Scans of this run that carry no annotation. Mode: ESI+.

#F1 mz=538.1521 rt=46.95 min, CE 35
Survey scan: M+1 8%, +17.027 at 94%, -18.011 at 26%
251.141:15 270.005:16 283.131:31 469.905:27 493.337:16 501.777:23 506.077:14 507.212:23 510.345:23 519.412:69 520.520:65 521.306:100 522.218:24 529.570:22

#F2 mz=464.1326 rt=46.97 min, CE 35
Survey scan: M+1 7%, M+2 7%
193.034:24 194.003:45 194.986:100 195.970:12 207.191:20 208.085:28 209.027:82 210.070:25 211.017:9 399.764:6 427.950:6 445.463:25 446.456:17 454.531:8

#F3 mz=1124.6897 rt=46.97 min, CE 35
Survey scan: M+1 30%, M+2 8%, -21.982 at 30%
994.586:4 995.659:7 1038.655:3 1065.658:38 1066.632:100 1067.602:8 1096.788:5 1105.653:8 1106.646:26 1107.751:2

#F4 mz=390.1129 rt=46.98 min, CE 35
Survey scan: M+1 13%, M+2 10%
137.100:41 148.978:7 164.081:28 165.179:23 307.978:100 322.110:36 327.393:7 346.336:16 348.297:16 358.354:8 362.374:24 371.235:37 372.408:75 377.985:12

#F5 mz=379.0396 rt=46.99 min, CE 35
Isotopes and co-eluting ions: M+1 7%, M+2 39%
310.061:33 311.012:100

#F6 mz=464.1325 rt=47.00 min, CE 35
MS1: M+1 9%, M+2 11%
192.979:30 193.966:34 195.040:86 196.138:11 207.179:15 208.090:21 209.132:100 210.028:12 211.093:17 213.075:6 226.982:12 445.372:26 446.357:12 454.799:6

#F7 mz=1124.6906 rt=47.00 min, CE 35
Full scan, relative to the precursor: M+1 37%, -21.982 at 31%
863.661:3 994.566:4 995.587:7 1038.693:5 1065.631:62 1066.625:100 1067.642:10 1096.759:4 1105.700:12 1106.664:25

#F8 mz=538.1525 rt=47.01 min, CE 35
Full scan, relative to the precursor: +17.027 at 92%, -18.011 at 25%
269.198:17 281.138:19 283.205:28 364.387:22 432.359:19 452.774:18 469.961:18 502.141:21 510.299:28 519.230:69 520.396:71 521.255:100 522.351:29 529.795:36

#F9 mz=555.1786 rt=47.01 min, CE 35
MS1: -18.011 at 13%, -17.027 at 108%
399.248:28 451.986:28 467.955:24 490.377:23 498.796:21 505.293:22 509.070:44 528.935:37 532.323:19 534.519:65 537.063:95 538.302:92 542.704:100 548.422:78

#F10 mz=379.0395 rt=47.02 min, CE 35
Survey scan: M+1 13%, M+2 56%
309.938:32 310.959:100

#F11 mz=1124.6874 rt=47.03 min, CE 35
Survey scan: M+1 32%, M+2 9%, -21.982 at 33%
994.590:3 995.708:7 1038.655:4 1065.663:35 1066.622:100 1067.571:9 1096.770:4 1105.851:8 1106.723:24 1107.734:2

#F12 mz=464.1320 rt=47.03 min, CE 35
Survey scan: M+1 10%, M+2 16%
191.112:5 192.132:7 193.067:30 194.041:30 195.094:100 196.170:14 208.063:23 209.026:91 210.109:16 211.065:10 213.039:5 227.075:7 445.419:22 446.322:7

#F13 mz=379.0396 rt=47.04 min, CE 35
309.964:35 310.962:100

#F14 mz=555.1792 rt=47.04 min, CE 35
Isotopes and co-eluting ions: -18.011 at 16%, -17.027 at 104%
396.235:13 455.925:12 458.240:17 461.198:16 489.698:14 490.558:17 534.539:26 536.572:41 537.354:34 538.329:50 539.548:27 543.030:38 548.074:13 548.736:100

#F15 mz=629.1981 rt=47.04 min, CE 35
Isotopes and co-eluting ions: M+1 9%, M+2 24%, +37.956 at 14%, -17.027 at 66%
207.032:24 223.113:27 266.945:31 268.016:19 355.030:22 356.137:44 371.128:71 372.090:47 444.936:18 445.885:34 593.559:79 597.165:21 610.377:100 611.329:61

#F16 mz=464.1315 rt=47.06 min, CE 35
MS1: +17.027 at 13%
191.098:8 193.072:56 194.037:42 195.006:100 207.011:7 208.096:41 209.166:90 210.161:12 211.098:22 212.900:8 227.105:10 249.785:6 445.327:25 446.498:18

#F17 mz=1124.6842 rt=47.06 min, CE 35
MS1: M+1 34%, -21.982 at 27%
864.558:2 994.678:4 995.634:8 1037.652:2 1038.639:4 1065.664:61 1066.640:100 1067.611:5 1095.633:3 1096.679:4 1105.664:14 1106.665:27

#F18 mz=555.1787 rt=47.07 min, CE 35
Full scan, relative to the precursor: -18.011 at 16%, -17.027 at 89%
491.574:18 495.331:22 505.477:18 513.093:18 519.389:31 526.305:18 528.659:26 533.325:24 534.770:63 536.609:51 537.367:62 538.291:91 542.774:49 548.561:100

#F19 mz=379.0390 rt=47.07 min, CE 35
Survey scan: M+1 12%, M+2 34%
310.041:32 311.018:100

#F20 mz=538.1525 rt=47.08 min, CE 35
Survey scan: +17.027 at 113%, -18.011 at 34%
281.317:14 282.299:38 283.202:43 288.139:16 337.198:12 364.251:16 470.001:25 496.799:13 501.907:26 507.168:23 519.416:96 520.512:92 521.292:100 522.311:33

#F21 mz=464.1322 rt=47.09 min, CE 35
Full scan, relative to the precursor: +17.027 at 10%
192.113:7 193.108:40 194.130:22 195.109:100 196.029:12 207.151:12 208.166:28 209.049:94 210.125:18 211.065:14 226.978:12 445.432:15 446.408:13 455.021:5

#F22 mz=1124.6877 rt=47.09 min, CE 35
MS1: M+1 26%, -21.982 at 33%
994.577:3 995.649:6 1038.709:4 1065.642:43 1066.640:100 1067.582:6 1096.563:4 1105.745:11 1106.666:25

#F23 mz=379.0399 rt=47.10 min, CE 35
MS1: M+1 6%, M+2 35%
309.920:30 310.930:100

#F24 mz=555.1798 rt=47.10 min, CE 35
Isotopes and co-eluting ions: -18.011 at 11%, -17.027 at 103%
407.250:30 438.240:22 469.019:22 482.839:21 505.422:28 528.758:49 533.406:30 534.435:74 536.389:57 537.374:62 538.336:52 541.930:27 543.002:100 548.499:72

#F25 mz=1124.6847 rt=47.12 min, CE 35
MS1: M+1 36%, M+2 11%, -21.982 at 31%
994.548:6 995.574:7 1037.718:3 1038.612:4 1065.644:66 1066.625:100 1067.553:6 1095.700:3 1096.694:4 1105.781:17 1106.676:23

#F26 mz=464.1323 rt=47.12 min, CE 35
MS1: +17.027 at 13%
179.043:7 190.967:6 192.979:37 194.168:35 195.071:100 196.099:10 207.086:19 208.202:40 209.154:76 210.131:6 211.066:18 226.835:14 445.471:25 446.711:11

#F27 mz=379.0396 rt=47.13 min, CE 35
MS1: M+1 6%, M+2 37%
310.008:32 311.010:100

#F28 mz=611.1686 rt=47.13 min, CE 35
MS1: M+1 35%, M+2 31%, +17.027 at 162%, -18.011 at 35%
195.055:15 365.169:9 366.268:11 369.199:8 397.251:43 398.256:100 399.309:13 436.203:7 437.207:14 448.179:41 449.194:89 450.160:17 578.275:28 579.332:8

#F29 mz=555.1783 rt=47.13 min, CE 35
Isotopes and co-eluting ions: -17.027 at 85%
407.117:19 427.256:20 461.169:31 462.062:20 474.992:22 483.445:18 533.482:28 534.401:39 536.493:39 537.399:52 538.266:69 539.946:28 542.877:94 548.377:100

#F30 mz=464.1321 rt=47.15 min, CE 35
193.114:40 194.103:29 195.129:100 196.143:10 207.033:14 208.075:31 209.004:96 209.983:10 211.064:24 212.151:6 227.020:9 250.113:4 445.440:20 446.495:7

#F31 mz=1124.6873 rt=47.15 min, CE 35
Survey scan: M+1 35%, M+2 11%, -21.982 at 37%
864.640:2 994.556:4 995.590:7 1038.677:4 1065.638:35 1066.640:100 1067.707:9 1096.729:3 1105.718:10 1106.674:23

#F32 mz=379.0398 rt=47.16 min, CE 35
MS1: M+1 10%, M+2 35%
309.985:33 310.983:100

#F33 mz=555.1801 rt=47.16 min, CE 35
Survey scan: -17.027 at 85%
407.310:53 427.027:30 461.398:30 467.118:28 505.085:28 509.215:42 520.181:36 534.435:33 536.296:55 537.412:88 538.303:100 539.282:37 543.532:31 548.557:55

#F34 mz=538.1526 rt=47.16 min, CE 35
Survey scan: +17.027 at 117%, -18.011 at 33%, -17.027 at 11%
269.208:17 283.173:20 326.217:21 374.102:15 428.988:24 474.362:18 506.110:18 510.344:26 518.982:26 519.619:58 520.363:90 521.197:100 522.169:28 529.480:25

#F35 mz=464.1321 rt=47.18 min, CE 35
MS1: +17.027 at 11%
191.980:5 193.127:24 195.069:100 196.061:10 197.092:5 207.051:14 208.054:27 209.148:79 210.106:17 211.075:15 226.946:10 445.261:13 446.380:6 454.505:5

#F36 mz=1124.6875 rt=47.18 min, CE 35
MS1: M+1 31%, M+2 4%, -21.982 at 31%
864.607:2 994.742:4 995.613:6 1038.634:4 1065.654:40 1066.644:100 1067.698:6 1096.654:4 1105.757:9 1106.707:24

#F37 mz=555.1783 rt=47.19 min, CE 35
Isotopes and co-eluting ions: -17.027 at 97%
425.986:26 461.442:26 467.548:23 469.240:23 482.538:51 490.178:31 522.260:32 528.821:35 536.651:30 537.475:54 538.331:83 539.696:23 542.792:83 548.444:100

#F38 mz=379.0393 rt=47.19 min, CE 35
310.001:33 311.019:100

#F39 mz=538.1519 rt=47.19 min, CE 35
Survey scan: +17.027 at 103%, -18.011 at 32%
283.156:31 383.436:16 401.348:14 439.332:18 469.831:19 472.498:14 496.921:22 498.332:15 502.185:20 510.224:16 519.505:70 520.366:93 521.247:100 522.086:38

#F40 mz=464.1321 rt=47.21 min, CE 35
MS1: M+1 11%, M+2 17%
191.917:6 193.140:44 194.043:43 195.018:100 196.115:12 207.082:10 208.135:38 209.045:76 210.203:11 211.113:14 212.038:6 226.963:11 445.216:15 446.352:12

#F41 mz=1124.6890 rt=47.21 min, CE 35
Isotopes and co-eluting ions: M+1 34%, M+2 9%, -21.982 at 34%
864.429:3 994.701:4 995.634:7 1038.651:3 1065.656:46 1066.635:100 1067.664:8 1095.620:2 1096.678:4 1105.690:13 1106.693:25

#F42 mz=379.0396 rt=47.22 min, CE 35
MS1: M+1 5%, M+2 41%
309.959:33 310.979:100

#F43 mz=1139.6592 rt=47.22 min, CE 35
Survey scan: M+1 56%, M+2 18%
1010.507:4 1053.567:4 1081.558:100 1082.631:8 1121.576:41 1122.708:4

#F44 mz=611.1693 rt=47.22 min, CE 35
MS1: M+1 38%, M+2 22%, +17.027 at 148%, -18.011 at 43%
195.035:13 196.106:7 236.232:7 366.307:10 369.267:8 397.229:37 398.223:100 399.248:15 437.159:12 448.221:39 449.207:86 450.314:12 578.342:29 579.276:7

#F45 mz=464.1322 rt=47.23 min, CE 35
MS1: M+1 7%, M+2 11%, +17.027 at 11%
192.187:5 193.149:36 194.045:34 195.024:100 196.220:7 207.069:9 208.088:32 209.055:80 209.949:9 211.057:20 226.964:11 435.746:7 445.382:25 446.330:11

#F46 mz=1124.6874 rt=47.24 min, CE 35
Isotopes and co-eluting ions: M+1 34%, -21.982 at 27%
994.582:4 995.698:8 1038.682:3 1065.764:48 1066.636:100 1067.731:6 1096.666:3 1105.852:11 1106.689:26

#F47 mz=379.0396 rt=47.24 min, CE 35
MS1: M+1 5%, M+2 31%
309.933:31 310.925:100

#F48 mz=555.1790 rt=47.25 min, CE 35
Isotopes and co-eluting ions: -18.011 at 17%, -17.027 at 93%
407.257:30 457.350:23 458.022:32 467.016:22 489.857:25 523.122:23 534.251:36 536.463:48 537.418:100 538.334:85 540.215:25 543.122:35 548.198:46 549.055:45

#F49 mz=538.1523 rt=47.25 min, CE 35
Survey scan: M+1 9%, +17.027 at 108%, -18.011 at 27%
269.102:27 283.178:41 350.980:12 449.447:11 469.974:27 491.203:17 502.133:12 510.190:15 519.356:83 520.444:70 521.242:100 522.328:27 528.148:22 531.125:12

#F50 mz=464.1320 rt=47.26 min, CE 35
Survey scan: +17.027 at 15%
191.994:6 193.046:27 194.073:28 195.097:100 196.065:7 196.889:4 207.072:11 207.979:16 209.080:80 211.095:13 227.090:12 420.276:4 445.433:17 446.400:18

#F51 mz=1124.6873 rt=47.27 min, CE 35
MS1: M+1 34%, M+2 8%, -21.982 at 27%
994.548:4 995.618:8 1038.659:3 1065.648:52 1066.646:100 1067.598:5 1095.624:2 1096.692:3 1105.675:11 1106.683:23

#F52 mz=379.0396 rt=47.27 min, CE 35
309.996:32 310.989:100

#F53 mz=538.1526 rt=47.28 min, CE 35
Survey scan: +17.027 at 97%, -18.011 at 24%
283.178:25 364.122:15 407.185:13 462.354:14 469.983:16 502.167:43 506.297:15 510.260:14 513.802:12 519.318:42 520.396:82 521.414:100 522.252:17 529.106:18

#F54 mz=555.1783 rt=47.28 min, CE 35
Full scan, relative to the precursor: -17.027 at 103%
407.207:40 457.695:45 482.929:28 519.183:27 523.569:26 532.649:32 534.551:86 536.253:37 537.092:85 538.209:100 539.523:50 540.436:32 542.843:68 548.662:96

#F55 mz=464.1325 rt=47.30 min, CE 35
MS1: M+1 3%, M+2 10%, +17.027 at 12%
192.041:8 193.025:31 194.007:37 195.103:100 207.135:9 208.084:32 209.070:93 210.192:5 211.069:12 225.075:6 227.049:7 418.492:5 445.480:13 446.433:16

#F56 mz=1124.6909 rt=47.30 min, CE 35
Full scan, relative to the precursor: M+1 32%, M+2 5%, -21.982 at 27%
994.530:3 995.617:7 1038.636:4 1065.713:47 1066.649:100 1067.693:6 1096.613:4 1105.616:9 1106.650:28

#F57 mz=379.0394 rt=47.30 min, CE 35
309.959:29 310.978:100

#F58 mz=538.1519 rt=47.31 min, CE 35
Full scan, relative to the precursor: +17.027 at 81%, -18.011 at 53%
283.084:35 364.389:17 469.941:20 471.440:18 492.314:17 495.349:22 502.031:37 509.540:32 510.361:26 519.389:51 520.452:100 521.283:71 522.296:50 523.329:29

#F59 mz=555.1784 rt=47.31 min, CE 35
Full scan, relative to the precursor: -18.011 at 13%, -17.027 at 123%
407.193:33 458.035:23 474.518:23 482.070:24 492.531:28 499.364:27 506.422:24 526.712:28 534.152:36 536.275:83 537.237:86 538.211:100 542.922:66 548.574:97

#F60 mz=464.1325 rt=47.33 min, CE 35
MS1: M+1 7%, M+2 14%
193.117:46 194.017:28 195.043:100 195.866:5 207.020:15 208.095:27 208.998:77 210.029:6 211.080:21 212.126:8 227.052:7 418.715:5 445.361:20 446.482:17

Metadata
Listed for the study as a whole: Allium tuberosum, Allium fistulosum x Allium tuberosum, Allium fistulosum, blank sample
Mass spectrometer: LTQ-FT (Thermo Fisher Scientific)
This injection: cultivar: Nissatonegi; organism: Allium fistulosum; tissue: leaf
Study: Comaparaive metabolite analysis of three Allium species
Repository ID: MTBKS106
